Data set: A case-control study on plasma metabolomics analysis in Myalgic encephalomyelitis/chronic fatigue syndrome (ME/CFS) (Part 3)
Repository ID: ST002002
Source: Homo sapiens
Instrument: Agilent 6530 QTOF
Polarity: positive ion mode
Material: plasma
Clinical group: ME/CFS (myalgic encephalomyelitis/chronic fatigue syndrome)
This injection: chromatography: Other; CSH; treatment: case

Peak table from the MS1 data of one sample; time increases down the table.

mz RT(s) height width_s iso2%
981.864 620 5.1e3 6 -
748.039 620 2.5e3 19 -
645.557 620 7.9e3 3 -
716.633 620 7.2e3 7 -
1020.893 620 6.1e3 4 -
1242.108 620 5.7e3 2 37
966.845 620 5.6e3 5 -
696.660 620 5.0e3 5 -
435.318 620 4.3e3 5 -
967.840 620 4.0e3 6 -
545.929 620 2.3e3 15 -
493.406 621 8.0e3 43 -
891.745 621 7.1e3 6 -
1034.906 621 2.9e3 6 -
283.262 621 2.8e3 18 -
198.862 621 2.6e3 10 -
877.729 621 6.0e3 3 -
323.193 621 2.8e3 6 -
413.265 622 6.6e3 8 -
992.915 622 3.1e3 4 -
991.921 622 2.9e3 6 -
924.015 622 2.7e3 6 -
913.798 622 7.4e3 17 -
352.248 622 6.0e3 37 -
300.286 622 5.1e3 28 -
414.271 622 3.7e3 7 -
465.375 622 2.6e3 22 -
303.307 622 2.5e3 3 -
709.668 623 7.0e3 6 -
159.028 623 2.5e3 5 -
675.600 623 2.2e3 6 -
393.290 624 7.2e3 8 -
798.746 624 6.7e3 6 -
150.027 624 6.2e3 7 -
188.053 624 5.3e3 3 -
1324.171 624 4.1e3 6 -
257.228 624 3.0e3 5 -
867.820 624 5.8e3 5 -
203.180 624 2.5e3 3 -
908.856 625 5.5e3 3 -
